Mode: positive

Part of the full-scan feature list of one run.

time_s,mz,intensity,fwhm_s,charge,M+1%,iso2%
204,202.125,2.6e2,4,-,-,-
204,234.095,2.0e2,3,-,-,-
205,130.065,4.4e2,5,-,-,-
205,506.980,2.8e2,4,-,-,-
205,425.030,4.8e1,4,-,-,-
206,504.983,5.5e2,4,-,-,-
206,207.057,3.4e2,6,-,-,-
206,546.012,4.6e1,6,-,-,-
207,135.970,2.6e1,20,-,-,-
208,125.961,2.8e1,10,-,-,-
212,130.966,3.7e1,86,-,-,-
213,757.212,8.3e1,3,-,-,-
215,277.164,3.1e2,3,-,-,-
215,154.967,3.9e1,35,-,-,-
220,186.968,7.5e1,5,-,-,-
221,184.985,8.7e1,56,-,-,-
224,741.220,1.7e3,3,1,40,12
224,433.108,2.6e2,3,-,-,-
226,138.979,6.4e1,49,-,-,-
230,182.962,3.1e1,28,-,-,-
231,225.072,8.6e2,4,-,-,-
231,829.162,4.0e2,5,-,-,-
231,386.117,2.8e2,5,1,40,-
231,489.049,2.7e2,4,1,23,-
231,208.068,2.3e2,3,-,-,-
231,669.108,1.9e2,4,-,-,-
231,491.038,1.5e2,6,-,-,-
231,226.080,1.4e2,4,-,-,-
231,236.990,1.3e2,3,-,-,-
231,278.030,6.2e1,3,-,-,-
231,493.996,6.2e1,5,-,-,-
231,145.050,3.9e1,5,-,-,-
232,496.994,5.2e1,5,-,-,-
235,330.029,2.0e2,4,-,-,-
237,160.075,3.8e2,4,-,-,-
237,334.011,4.1e1,3,-,-,-
239,225.073,1.2e2,5,-,-,-
239,223.058,3.5e1,4,-,-,-
240,386.114,4.9e1,7,-,-,-
242,141.959,8.8e1,98,-,-,-
242,112.957,2.8e1,12,-,-,-
243,111.018,5.1e1,10,-,-,-
246,142.989,3.0e1,24,-,-,-
247,184.984,8.1e1,34,-,-,-
249,1343.345,1.4e2,4,1,73,-
249,139.988,5.4e1,52,-,-,-
249,114.963,3.2e1,11,-,-,-
250,140.989,7.0e1,13,-,-,-
251,186.968,7.2e1,9,-,-,-
252,100.958,2.7e1,12,-,-,-
256,595.160,1.7e3,3,1,31,-
256,697.084,7.7e1,3,-,-,-
256,108.962,2.6e1,45,-,-,-
257,236.179,4.7e2,5,-,-,-
257,128.951,3.6e1,54,-,-,-
257,127.039,2.6e1,5,-,-,-
258,235.176,1.0e3,5,-,-,-
258,130.966,3.6e1,14,-,-,-
259,133.975,5.2e1,173,-,-,-
263,100.958,3.1e1,8,-,-,-
265,141.957,8.1e1,17,-,-,-
266,154.970,4.0e1,6,-,-,-
272,160.074,5.3e2,4,1,13,-
272,534.995,4.1e2,3,-,-,-
272,536.990,2.1e2,3,-,-,-
272,237.067,1.7e2,3,-,-,-
272,130.066,6.3e1,3,-,-,-
272,741.218,2.7e1,4,-,-,-
274,142.990,3.3e1,12,-,-,-
275,111.018,9.1e1,4,-,-,-
276,140.991,7.1e1,12,-,-,-
278,579.165,3.3e3,4,1,35,9
278,433.107,1.2e3,5,1,23,-
278,530.056,2.5e2,4,-,-,-
278,676.114,1.9e2,4,-,-,-
279,154.966,4.5e1,46,-,-,-
279,114.965,3.1e1,21,-,-,-
280,130.965,4.3e1,6,-,-,-
282,975.240,9.3e1,9,1,65,-
284,112.015,2.9e1,5,-,-,-
287,141.957,7.7e1,11,-,-,-
288,182.964,3.5e1,18,-,-,-
292,140.991,7.5e1,28,-,-,-
292,135.970,3.2e1,50,-,-,-
294,340.076,4.6e2,6,-,-,-
294,169.974,3.0e1,9,-,-,-
295,737.080,1.3e3,4,-,-,-
295,739.079,6.8e2,4,1,32,24
295,647.120,6.6e2,5,1,33,-
295,208.068,5.5e2,4,1,16,-
295,394.038,4.1e2,4,-,-,-
295,353.014,2.8e2,5,-,-,-
295,341.081,2.7e2,4,-,-,-
295,231.975,2.7e2,9,1,8,38
295,175.037,2.1e2,4,1,16,-
295,438.029,2.1e2,4,-,-,-
295,396.032,1.9e2,4,-,-,-
295,339.066,1.7e2,4,-,-,-
295,698.186,1.3e2,5,-,-,-
295,440.023,1.0e2,5,-,-,-
295,517.132,5.3e1,5,-,-,-
295,743.087,3.8e1,7,-,-,-
295,351.012,3.5e1,6,-,-,-
296,436.177,7.9e2,4,1,25,-
296,815.149,7.3e2,3,-,-,-
296,239.090,3.2e2,6,-,-,-
296,441.134,2.2e2,4,-,-,-
296,735.083,2.1e2,7,-,-,-
296,325.051,8.6e1,7,-,-,-
296,350.006,6.8e1,6,-,-,-
296,179.071,6.2e1,6,-,-,-
296,187.979,4.3e1,6,-,-,-
296,171.970,3.3e1,7,-,-,-
296,327.069,3.3e1,5,-,-,-
299,561.161,7.6e1,5,-,-,-
300,207.061,1.2e3,5,-,-,-
300,397.003,5.3e2,4,-,-,-
300,398.998,2.7e2,6,-,-,-
300,435.019,1.7e2,4,-,-,-
300,436.020,1.0e2,10,-,-,-
300,533.017,5.5e1,4,-,-,-
300,1182.304,3.7e1,5,-,-,-
302,178.034,1.3e2,5,-,-,-
302,114.037,9.2e1,3,-,-,-
306,186.965,8.3e1,14,-,-,-
306,140.950,5.2e1,9,-,-,-
308,100.960,2.9e1,22,-,-,-
311,111.017,8.6e1,5,-,-,-
311,112.016,2.8e1,7,-,-,-
314,125.964,4.4e1,117,-,-,-
317,186.956,5.1e1,18,-,-,-
317,114.964,3.2e1,10,-,-,-
320,140.952,6.8e1,137,-,-,-
322,145.953,8.4e1,65,-,-,-
323,113.964,7.5e1,93,-,-,-
324,186.967,8.6e1,8,-,-,-
324,130.968,2.7e1,8,-,-,-
326,207.065,1.2e2,7,-,-,-
326,114.968,2.6e1,8,-,-,-
328,592.174,1.3e2,5,1,37,-
328,207.063,1.2e2,7,-,-,-
328,443.046,1.0e2,4,-,-,-
329,154.968,3.9e1,13,-,-,-
333,140.991,7.1e1,35,-,-,-
337,178.992,2.6e1,6,-,-,-
339,112.017,2.9e1,9,-,-,-
343,154.965,4.6e1,15,-,-,-
346,777.336,5.3e1,7,-,-,-
346,445.044,5.0e1,5,-,-,-
346,603.280,4.9e1,7,-,-,-
347,369.113,1.0e3,5,1,22,-
347,207.063,2.6e2,5,1,13,-
347,592.175,2.2e2,4,1,33,-
347,443.045,1.4e2,5,-,-,-
347,368.107,3.7e1,4,-,-,-
347,688.102,2.8e1,7,-,-,-
348,182.961,3.3e1,38,-,-,-
349,187.924,3.5e1,47,-,-,-
349,142.989,2.9e1,13,-,-,-
350,141.958,9.4e1,96,-,-,-
351,114.965,3.5e1,20,-,-,-
352,101.965,6.0e1,502,-,-,-
353,128.952,3.5e1,73,-,-,-
353,185.922,2.8e1,40,-,-,-
353,108.961,2.7e1,55,-,-,-
355,125.962,3.0e1,13,-,-,-
355,185.985,2.8e1,60,-,-,-
356,154.965,3.5e1,6,-,-,-
357,184.984,7.5e1,73,-,-,-
362,111.017,1.3e2,6,-,-,-
362,112.016,5.9e1,3,-,-,-
362,154.967,5.0e1,103,-,-,-
363,369.113,5.0e1,10,-,-,-
369,187.925,3.8e1,13,-,-,-
369,128.949,2.7e1,15,-,-,-
372,517.171,4.4e1,6,1,42,-
372,535.175,4.4e1,6,-,-,-
373,517.164,5.3e1,5,-,-,-
374,575.169,4.4e1,13,-,-,-
374,592.183,3.6e1,8,1,42,-
375,207.063,1.1e2,7,-,-,-
375,369.112,4.5e1,5,-,-,-
377,114.966,3.4e1,24,-,-,-
383,111.018,7.2e1,8,-,-,-
383,139.987,5.2e1,98,-,-,-
383,101.008,4.3e1,170,-,-,-
385,543.202,3.6e1,6,-,-,-
387,535.182,3.7e1,7,-,-,-
389,145.955,7.9e1,49,-,-,-
391,130.967,3.9e1,17,-,-,-
393,187.924,3.8e1,16,-,-,-
393,128.950,2.8e1,15,-,-,-
393,178.992,2.6e1,22,-,-,-
394,140.994,7.1e1,43,-,-,-
394,100.958,2.8e1,23,-,-,-
395,145.953,7.9e1,10,-,-,-
395,114.970,3.8e1,24,-,-,-
397,140.990,7.3e1,13,-,-,-
398,128.952,3.8e1,34,-,-,-
399,138.979,9.0e1,293,-,-,-
400,101.966,5.9e1,34,-,-,-
400,125.964,4.1e1,66,-,-,-
401,187.925,2.8e1,7,-,-,-
401,142.989,2.7e1,21,-,-,-
403,111.017,1.2e2,13,-,-,-
405,139.985,4.7e1,7,-,-,-
410,135.968,3.1e1,10,-,-,-
412,186.985,3.3e1,8,-,-,-
413,140.954,6.0e1,4,-,-,-
413,185.982,2.6e1,16,-,-,-
416,117.960,1.2e2,365,-,-,-
417,186.963,7.0e1,5,-,-,-
419,158.961,1.6e2,345,-,-,-
419,111.018,8.4e1,5,-,-,-
420,112.017,4.1e1,7,-,-,-
420,178.991,2.7e1,11,-,-,-
421,145.954,8.3e1,37,-,-,-
421,108.962,3.6e1,30,-,-,-
421,114.965,3.3e1,4,-,-,-
422,243.886,2.6e1,11,-,-,-
424,112.957,3.6e1,35,-,-,-
431,135.972,2.8e1,31,-,-,-
433,139.988,5.3e1,71,-,-,-
434,128.954,2.8e1,8,-,-,-
435,115.964,2.4e2,487,-,-,-
435,133.975,6.2e1,63,-,-,-
436,243.881,3.3e1,5,-,-,-
436,142.989,3.2e1,16,-,-,-
441,111.018,1.0e2,11,-,-,-
442,128.951,3.0e1,21,-,-,-
442,135.970,2.6e1,28,-,-,-
444,140.952,7.3e1,33,-,-,-
444,147.938,2.6e1,5,-,-,-
448,154.967,4.2e1,80,-,-,-
449,185.924,3.3e1,16,-,-,-
449,243.882,3.1e1,6,-,-,-
453,184.925,2.6e1,49,-,-,-
455,112.957,4.2e1,23,-,-,-
455,130.966,4.1e1,123,-,-,-
455,178.992,3.5e1,10,-,-,-
455,185.986,2.7e1,23,-,-,-
458,182.960,3.1e1,17,-,-,-
459,243.881,3.8e1,7,-,-,-
460,111.018,1.3e2,5,-,-,-
461,100.957,3.5e1,21,-,-,-
463,114.966,3.9e1,63,-,-,-
464,112.959,3.4e1,20,-,-,-
467,140.954,7.5e1,5,-,-,-
469,140.990,6.8e1,8,-,-,-
469,108.962,2.7e1,40,-,-,-
471,128.952,3.6e1,90,-,-,-
471,147.938,3.3e1,9,-,-,-
472,137.964,6.8e1,300,-,-,-
472,178.992,2.8e1,14,-,-,-
475,141.959,1.1e2,150,-,-,-
479,184.985,8.0e1,46,-,-,-
479,185.986,2.7e1,8,-,-,-
480,100.958,2.9e1,10,-,-,-
481,182.963,3.2e1,19,-,-,-
484,408.989,3.1e1,13,-,-,-
486,186.955,6.4e1,21,-,-,-
486,156.976,3.0e1,17,-,-,-
488,125.965,4.3e1,144,-,-,-
489,112.016,6.5e1,6,-,-,-
489,184.926,3.0e1,36,-,-,-
492,521.113,2.8e1,9,-,-,-
493,114.970,3.3e1,6,-,-,-
493,112.959,3.0e1,9,-,-,-
494,142.985,3.5e1,11,-,-,-
497,111.018,2.7e2,4,-,-,-
497,112.015,1.2e2,4,-,-,-
497,111.519,3.0e1,4,-,-,-
498,140.952,7.2e1,61,-,-,-
498,182.960,3.2e1,19,-,-,-
499,142.989,3.2e1,12,-,-,-
503,145.956,7.3e1,19,-,-,-
503,178.990,2.6e1,57,-,-,-
504,111.018,1.0e2,6,-,-,-
506,100.956,3.0e1,14,-,-,-
507,112.956,3.3e1,16,-,-,-
511,113.964,1.2e2,440,-,-,-
516,243.884,4.3e1,69,-,-,-
517,112.017,5.4e1,5,-,-,-
520,114.968,2.8e1,11,-,-,-
521,145.928,2.5e1,9,-,-,-
526,184.982,8.0e1,12,-,-,-
528,133.976,3.7e1,8,-,-,-
529,154.967,3.3e1,6,-,-,-
534,140.951,4.9e1,6,-,-,-
538,135.970,2.9e1,41,-,-,-
538,155.001,2.8e1,17,-,-,-
539,182.964,3.0e1,31,-,-,-
540,156.989,2.6e1,11,-,-,-
541,140.951,6.0e1,26,-,-,-
541,243.886,3.7e1,15,-,-,-
542,186.965,7.1e1,11,-,-,-
543,405.210,3.0e1,4,-,-,-
544,114.964,2.9e1,9,-,-,-
544,108.962,2.8e1,85,-,-,-
544,128.952,2.7e1,51,-,-,-
545,142.991,3.0e1,56,-,-,-
546,112.959,3.3e1,43,-,-,-
547,111.018,2.0e2,9,-,-,-
551,489.100,7.5e1,14,1,37,-
551,142.987,2.6e1,8,-,-,-
552,387.176,8.8e2,15,1,25,5
552,466.219,1.3e2,8,-,-,-
552,474.244,1.3e2,15,1,38,-
552,121.064,1.3e2,15,-,-,-
552,105.070,8.9e1,9,-,-,-
552,323.041,6.9e1,8,-,-,-
552,488.260,5.0e1,14,-,-,-
552,325.035,3.7e1,7,-,-,-
552,489.252,3.0e1,8,-,-,-
553,418.219,1.7e2,15,-,-,-
553,404.201,1.1e2,10,-,-,-
553,140.993,7.0e1,49,-,-,-
553,267.118,5.3e1,7,-,-,-
553,486.095,3.7e1,7,-,-,-
553,409.155,2.6e1,8,-,-,-
557,114.967,3.3e1,28,-,-,-
558,243.882,4.6e1,19,-,-,-
558,186.982,3.6e1,10,-,-,-
561,187.925,3.1e1,27,-,-,-
562,112.956,3.1e1,17,-,-,-
563,130.966,2.9e1,10,-,-,-
567,112.016,6.0e1,15,-,-,-
567,139.987,5.2e1,114,-,-,-
569,133.975,5.4e1,52,-,-,-
569,187.928,3.1e1,5,-,-,-
572,243.884,5.0e1,38,-,-,-
572,125.965,3.3e1,70,-,-,-
573,182.960,3.0e1,11,-,-,-
575,154.966,3.6e1,57,-,-,-
581,112.959,3.2e1,45,-,-,-
582,130.968,2.9e1,29,-,-,-
583,140.990,6.3e1,5,-,-,-
583,135.971,2.9e1,53,-,-,-
586,142.993,2.9e1,28,-,-,-
589,100.960,3.0e1,16,-,-,-
591,154.968,3.8e1,18,-,-,-
592,141.959,9.7e1,89,-,-,-
598,140.952,6.2e1,34,-,-,-
598,101.967,5.0e1,10,-,-,-
600,182.961,2.9e1,29,-,-,-
601,139.987,5.4e1,7,-,-,-
602,241.885,3.7e1,64,-,-,-
603,187.924,3.7e1,37,-,-,-
604,140.993,5.9e1,24,-,-,-
605,140.954,5.0e1,9,-,-,-
606,243.881,4.9e1,18,-,-,-
606,139.990,4.1e1,6,-,-,-
609,112.016,7.7e1,11,-,-,-
611,114.963,3.5e1,7,-,-,-
612,186.955,4.0e1,20,-,-,-
613,154.966,3.8e1,54,-,-,-
613,100.956,3.0e1,12,-,-,-
614,135.115,3.0e1,14,-,-,-
615,191.176,3.7e1,16,-,-,-
616,111.018,2.0e2,5,-,-,-
616,111.520,3.1e1,5,-,-,-
617,112.015,8.5e1,5,-,-,-
617,191.180,3.3e1,8,-,-,-
617,186.985,3.3e1,8,-,-,-
618,140.952,4.5e1,20,-,-,-
619,245.881,2.6e1,12,-,-,-
620,241.882,4.7e1,29,-,-,-
620,187.925,4.4e1,14,-,-,-
620,135.971,2.7e1,21,-,-,-
621,376.299,3.3e1,14,-,-,-
624,141.960,9.9e1,9,-,-,-
625,100.959,3.2e1,23,-,-,-
625,128.954,3.0e1,29,-,-,-
629,140.990,7.4e1,23,-,-,-
631,140.995,6.4e1,12,-,-,-
634,187.925,3.5e1,24,-,-,-
636,354.281,4.2e1,12,1,32,-
641,185.927,2.7e1,12,-,-,-
642,140.951,4.0e1,31,-,-,-
644,141.959,9.9e1,94,-,-,-
644,147.934,2.6e1,9,-,-,-
645,518.325,3.4e1,7,-,-,-
645,245.880,3.1e1,23,-,-,-
647,182.965,3.2e1,28,-,-,-
651,140.991,6.7e1,18,-,-,-
651,135.972,2.7e1,6,-,-,-
653,182.959,3.5e1,5,-,-,-
654,241.882,4.4e1,43,-,-,-
656,187.926,3.4e1,27,-,-,-
656,114.963,2.7e1,8,-,-,-
658,142.987,3.0e1,13,-,-,-
658,100.961,2.7e1,18,-,-,-
660,111.520,3.2e1,6,-,-,-
661,182.963,4.1e1,31,-,-,-
664,140.995,5.4e1,12,-,-,-
666,186.982,4.3e1,5,-,-,-
667,184.985,8.6e1,210,-,-,-
667,243.884,5.9e1,33,-,-,-
667,137.964,4.5e1,73,-,-,-
669,145.954,6.3e1,19,-,-,-
